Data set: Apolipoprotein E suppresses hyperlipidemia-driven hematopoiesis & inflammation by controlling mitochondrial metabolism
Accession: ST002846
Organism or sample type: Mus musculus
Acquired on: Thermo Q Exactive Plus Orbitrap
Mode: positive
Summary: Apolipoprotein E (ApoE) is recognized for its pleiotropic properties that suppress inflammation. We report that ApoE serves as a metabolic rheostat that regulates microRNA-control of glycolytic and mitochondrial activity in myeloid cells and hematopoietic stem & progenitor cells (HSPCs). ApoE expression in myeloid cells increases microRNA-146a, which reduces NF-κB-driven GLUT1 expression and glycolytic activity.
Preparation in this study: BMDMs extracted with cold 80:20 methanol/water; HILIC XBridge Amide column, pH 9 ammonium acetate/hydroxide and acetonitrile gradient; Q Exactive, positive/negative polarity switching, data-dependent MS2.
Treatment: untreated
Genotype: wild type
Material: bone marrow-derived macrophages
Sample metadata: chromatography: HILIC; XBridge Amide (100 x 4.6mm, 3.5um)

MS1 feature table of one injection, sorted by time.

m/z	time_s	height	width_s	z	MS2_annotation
884.019	580	3.7e6	67	-
845.022	580	1.8e6	65	1
79.990	582	4.8e6	46	-
153.991	582	1.5e6	13	-
366.975	584	5.9e6	46	-
106.046	584	5.3e6	65	-
66.334	584	3.1e6	10	-
202.969	587	6.5e6	44	1
790.041	587	1.7e6	11	1
64.016	588	2.0e8	11	-
134.019	588	1.3e7	13	1
298.025	588	9.9e6	11	1
380.028	588	5.4e6	11	1
216.022	588	4.9e6	13	1
462.031	588	4.7e6	13	1
544.034	588	4.3e6	11	-
626.036	588	3.1e6	11	1
120.966	588	3.1e6	46	-
708.038	588	2.4e6	11	1
612.983	588	1.8e6	41	-
284.972	590	1.0e7	46	1
184.095	590	5.0e6	11	1
154.059	590	4.9e6	13	-
448.978	590	3.8e6	46	1
200.068	590	3.4e6	13	-
530.981	590	2.8e6	41	-
176.041	590	2.7e6	13	-
162.112	590	2.4e6	13	-	C7H16NO3+
90.055	592	2.5e6	24	-
132.077	592	2.1e6	13	-
105.996	597	5.0e6	11	-
328.035	597	2.1e6	13	-
104.988	597	2.1e6	15	-
246.032	597	1.9e6	13	-
492.042	597	1.5e6	13	-
164.029	598	3.6e6	13	-
410.038	598	1.6e6	13	-
186.987	601	4.1e6	75	-
64.016	603	2.1e8	15	-
146.019	603	8.0e7	36	-
681.017	603	2.4e6	68	-
64.016	606	1.9e8	7	-
599.015	608	3.1e6	68	-
64.016	610	2.1e8	8	-
105.042	610	1.1e8	46	-
64.016	615	1.9e8	8	-
134.019	616	2.6e6	15	-
366.012	616	1.7e6	13	-
298.025	616	1.7e6	13	-
202.006	616	1.7e6	11	-
448.015	616	1.6e6	11	-
216.022	616	1.6e6	13	-
530.018	616	1.5e6	13	-
612.020	616	1.4e6	11	-
284.009	618	2.8e6	13	-
120.003	618	2.5e6	13	-
187.006	619	2.0e6	18	-
146.019	623	7.5e7	7	-
104.989	623	2.3e6	16	-
296.066	626	5.3e6	16	-
169.058	626	1.7e6	11	-
683.057	628	4.1e6	13	1
130.050	628	2.6e6	13	-
602.557	628	1.4e6	11	2
64.016	629	1.8e8	5	-
280.092	629	7.1e7	13	1
191.040	629	2.1e7	13	1
273.043	629	1.1e7	13	1
355.046	629	1.1e7	13	1
537.195	629	9.9e6	11	1
258.110	629	9.1e6	13	1
147.076	629	9.0e6	13	1	C5H10N2O3 [M+H]+
437.049	629	8.0e6	13	1
444.098	629	7.6e6	13	1
601.055	629	5.8e6	13	1
608.104	629	3.9e6	11	1
448.143	629	2.0e6	11	-
847.062	629	2.0e6	13	1
104.989	629	1.8e6	13	-
772.108	629	1.7e6	13	1
146.019	631	7.6e7	10	-
104.107	631	4.1e7	16	1
362.095	631	2.2e7	15	1
519.052	631	6.1e6	13	1
526.101	631	5.8e6	13	1
765.059	631	3.0e6	13	-
690.105	631	2.5e6	13	1
619.196	631	1.9e6	10	-
64.016	632	1.9e8	7	-
105.996	632	6.0e6	24	-
348.986	636	3.2e6	8	-
512.992	636	2.2e6	10	-
64.016	637	1.9e8	11	-
162.998	637	4.5e6	8	-
266.983	637	4.2e6	8	-
184.980	637	3.3e6	8	-
430.988	637	2.6e6	10	-
245.001	637	1.6e6	8	-
594.994	637	1.5e6	10	-
150.014	641	1.6e6	13	-
186.992	642	7.3e6	34	-
104.988	642	2.3e6	20	-
350.979	642	1.9e6	127	-
268.979	645	1.6e6	127	-
104.997	645	1.5e6	20	-
597.511	645	1.3e6	36	-
64.016	649	2.0e8	16	-
216.063	649	1.4e6	11	-
342.030	650	2.4e6	11	-
238.045	650	2.2e6	13	-
260.027	652	2.9e6	13	-
638.513	652	2.2e6	39	1
424.033	652	1.7e6	11	-
789.990	652	1.6e6	36	1
506.036	652	1.4e6	11	-
186.987	654	3.9e6	31	-
748.988	654	1.7e6	44	-
64.016	655	2.0e8	7	-
433.004	655	1.8e8	127	-
515.008	655	1.2e8	127	1
597.010	655	8.1e7	124	1
146.019	655	7.8e7	28	-
679.012	655	5.7e7	124	1
761.015	655	4.1e7	124	-
271.002	655	5.9e6	129	-
435.009	655	4.3e6	127	-
66.334	655	3.2e6	46	-
104.989	655	2.1e6	26	-
75.445	655	2.1e6	42	-
543.982	655	2.0e6	44	2
707.987	655	1.9e6	36	2
82.026	655	1.8e6	127	-
66.333	655	1.6e6	46	-
538.969	655	1.5e6	47	-
84.557	655	1.3e6	34	-
761.516	657	3.4e6	33	-
763.019	657	2.3e6	41	-
625.984	657	2.3e6	46	-
64.016	659	2.0e8	7	-
105.042	659	1.1e8	28	-
584.983	659	2.6e6	44	2
269.014	659	2.4e6	56	-
666.986	659	2.3e6	44	-
567.989	663	1.6e6	42	-
105.042	665	1.2e8	16	1
788.026	665	2.3e6	11	1
526.988	665	2.0e6	39	-
64.014	665	1.3e6	11	-
733.520	665	1.3e6	10	-
64.016	667	2.1e8	15	-
192.024	667	9.7e6	16	1
214.006	667	8.8e6	15	1
296.009	667	8.1e6	15	1
378.012	667	5.8e6	15	1
460.015	667	5.5e6	13	1
542.019	667	4.1e6	13	1
624.021	667	3.8e6	13	1
706.023	667	2.5e6	13	1
870.029	667	1.7e6	10	1
815.522	667	1.6e6	8	-
651.517	667	1.4e6	13	2
64.018	668	1.7e6	20	-
104.996	672	1.7e6	72	-
104.992	673	2.9e8	85	1
146.019	673	8.2e7	15	1
186.988	673	3.5e6	24	-
187.006	673	2.4e6	7	-
64.016	675	1.7e8	7	-
292.960	675	2.9e6	54	-
374.963	675	1.7e6	60	-
148.060	676	5.4e6	13	1	glutamic acid, C5H9NO4 [M+H]+
226.988	676	2.9e6	59	1
202.969	678	6.0e6	55	1
128.954	678	4.0e6	76	-
446.000	680	2.5e6	12	1
528.003	680	1.5e6	10	1
64.016	681	7.5e7	20	-
199.991	681	9.0e6	12	1
281.994	681	7.4e6	13	1
260.012	681	5.5e6	12	1
363.997	681	4.0e6	12	1
178.993	681	2.8e6	12	-
200.975	681	1.4e6	13	-
178.009	683	2.7e7	12	1
134.045	685	1.5e7	7	1
333.028	685	2.4e6	8	1
355.010	685	2.0e6	8	-
83.060	686	9.6e6	13	-
132.102	686	3.1e6	17	-
132.102	695	3.1e6	8	-
81.045	696	2.8e6	50	-
118.086	696	1.4e6	51	-	C5H12NO2+
105.042	698	2.7e7	43	-
83.060	698	9.6e6	22	-
120.966	698	4.1e6	76	-
90.055	698	2.7e6	168	-
64.016	701	3.1e7	7	-
146.165	701	3.0e6	20	-	spermidine, C7H19N3 [M+H]+
249.108	701	2.1e6	10	1
157.170	703	3.2e6	30	-
64.016	705	3.3e7	15	-
64.016	713	2.3e7	9	-
309.129	713	3.9e6	14	1
331.111	713	1.7e6	12	1
146.165	715	4.4e6	14	-	spermidine, C7H19N3 [M+H]+
83.060	727	8.0e6	7	-
664.116	730	5.8e6	12	1
686.097	730	1.6e6	12	1
83.060	734	9.1e6	10	-
123.055	734	7.6e6	17	1
625.114	734	1.4e6	9	1
81.045	735	2.7e6	118	-
608.089	735	2.1e6	10	1
630.070	735	1.4e6	10	1
146.165	741	3.5e6	14	-	spermidine, C7H19N3 [M+H]+
132.102	741	3.0e6	7	-
105.042	746	1.2e7	21	-
615.154	751	4.2e6	10	1
122.081	753	6.5e6	19	1
156.077	753	1.9e6	7	-
164.921	753	1.4e6	14	-
309.129	755	1.7e6	12	1
101.071	755	1.3e6	250	-
142.939	756	4.1e6	10	-
183.965	756	3.1e6	10	1
158.913	756	1.7e6	10	-
257.933	756	1.6e6	10	-
262.888	756	1.5e6	10	-
118.086	758	1.5e6	49	-	C5H12NO2+
170.058	760	2.4e6	10	1
353.974	760	1.3e6	9	-
212.043	763	9.2e7	10	1	Phosphocreatine, C4H10N3O5P [M+H]+
132.077	763	1.6e7	8	1
234.025	763	1.5e7	12	1
423.079	763	3.7e6	8	1
216.014	763	3.4e6	12	1
249.999	763	2.4e6	12	1
445.061	763	2.0e6	8	1
64.016	765	1.3e7	7	-
83.060	765	9.6e6	22	-
132.102	765	3.4e6	89	-	C6H14NO2+
129.102	765	2.8e6	14	1
123.055	765	2.7e6	58	-
237.996	765	1.7e6	12	1
105.042	766	1.0e7	7	-
156.042	768	6.3e6	17	1
146.165	768	2.8e6	7	-
64.016	770	1.1e7	12	-
178.024	770	1.4e6	15	1
584.088	770	1.4e6	14	1
104.992	772	9.4e6	12	-
114.066	773	3.0e6	29	1	C4H8N3O+
64.016	787	1.0e7	14	-
164.008	787	9.4e6	19	-
185.990	787	3.0e6	24	-
305.027	787	2.3e6	15	1
179.982	787	1.4e6	19	-
142.026	789	6.4e7	17	1
83.060	789	8.6e6	36	-
283.045	789	5.6e6	12	1
205.035	789	2.5e6	19	1
143.030	789	1.4e6	17	-
146.165	794	3.2e6	41	-	spermidine, C7H19N3 [M+H]+
428.036	794	2.4e6	20	1
104.992	799	6.4e6	60	-
203.150	802	4.0e6	26	1
64.016	806	8.7e6	17	-
276.155	816	2.5e6	14	1
249.072	819	1.4e6	12	1
165.051	821	1.7e6	63	-
64.016	825	7.1e6	10	-
146.165	828	3.0e6	29	-	spermidine, C7H19N3 [M+H]+
64.016	830	7.8e6	14	-
206.055	830	7.0e6	15	1
105.042	830	6.6e6	15	-
184.073	831	3.6e7	15	1	C5H15NO4P+
83.060	831	8.4e6	10	-
222.029	831	1.8e6	15	1
118.086	831	1.3e6	39	-	C5H12NO2+
105.042	840	5.8e6	9	-
146.165	845	3.1e6	16	-	spermidine, C7H19N3 [M+H]+
105.042	850	5.7e6	26	-
83.060	852	6.8e6	7	-
427.095	857	4.8e6	10	1
146.165	862	3.0e6	21	-	spermidine, C7H19N3 [M+H]+
122.081	869	4.7e6	67	-
132.102	869	3.1e6	31	-	C6H14NO2+
90.055	869	1.9e6	36	-
79.990	871	2.9e6	97	-
508.003	873	1.2e7	22	1
165.051	873	4.4e6	34	1
246.181	873	3.4e6	15	1
186.058	873	2.3e6	215	1
529.986	873	1.9e6	22	1
525.030	873	1.7e6	20	1
133.097	873	1.5e6	32	1
260.197	874	2.3e7	17	1
116.071	874	1.4e6	183	-
357.249	879	2.1e6	18	1
175.116	879	1.3e6	15	-
175.119	881	8.3e7	29	1	Arginine, C6H14N4O2 [M+H]+
189.160	881	1.2e7	19	1
64.016	881	7.1e6	61	-
105.042	881	5.0e6	54	-
83.060	883	8.5e6	19	-
123.055	886	1.5e6	19	-
81.045	888	2.4e6	135	-
90.055	889	1.8e6	70	-
146.165	893	3.5e6	20	1	spermidine, C7H19N3 [M+H]+
147.113	896	4.7e7	19	1
130.086	896	1.2e7	19	1	C6H12NO2+
118.086	898	1.4e6	123	-	C5H12NO2+
161.128	900	2.2e7	13	1
613.158	900	1.7e7	10	1
144.102	900	2.3e6	13	1
64.016	905	5.5e6	27	-
83.060	906	8.2e6	36	-
146.165	920	2.5e6	14	-	spermidine, C7H19N3 [M+H]+
165.051	920	2.3e6	21	-
502.002	920	2.1e6	14	1
132.102	927	2.9e6	14	-	C6H14NO2+
64.016	932	3.9e6	42	-
146.165	937	2.5e6	14	-	spermidine, C7H19N3 [M+H]+
165.051	937	2.0e6	16	-
175.144	937	1.8e6	10	1
105.042	939	3.8e6	10	-
132.102	942	2.8e6	14	-	C6H14NO2+
83.060	944	6.6e6	24	-
83.060	948	6.3e6	10	-
90.055	956	1.7e6	80	-
132.102	958	2.9e6	19	-	C6H14NO2+
146.165	960	2.4e6	17	-	spermidine, C7H19N3 [M+H]+
165.051	961	2.0e6	19	-
79.990	963	2.2e6	31	-
165.051	968	2.1e6	9	-
64.016	972	3.6e6	35	-
105.042	972	3.6e6	7	-
79.990	972	2.1e6	22	-
105.042	982	3.4e6	28	-
81.045	998	1.8e6	73	-
83.060	1012	6.1e6	7	-
132.102	1015	2.7e6	59	-
64.016	1018	3.2e6	28	-
105.042	1025	2.9e6	7	-
105.042	1032	3.0e6	10	-
132.102	1043	2.7e6	26	-
90.055	1043	1.5e6	23	-
105.042	1045	2.8e6	9	-
83.060	1053	5.1e6	7	-
132.102	1053	2.6e6	7	-
165.051	1055	1.5e6	10	-
64.016	1057	2.7e6	21	-
90.055	1067	1.5e6	52	-
64.016	1069	2.9e6	16	-
83.060	1074	6.0e6	10	-
79.990	1074	2.4e6	21	-
105.042	1078	3.0e6	31	-
64.016	1078	2.9e6	19	-
105.042	1097	3.3e6	21	-
146.165	1097	2.9e6	36	-	spermidine, C7H19N3 [M+H]+
132.102	1097	2.8e6	45	-	C6H14NO2+
79.990	1097	2.6e6	22	-
81.045	1097	1.9e6	52	-
165.051	1097	1.6e6	42	-
83.060	1105	7.4e6	26	-
105.042	1107	3.3e6	10	-
81.045	1114	2.0e6	15	-
83.060	1116	8.3e6	17	-
105.042	1123	3.7e6	14	-
79.990	1123	3.1e6	27	-
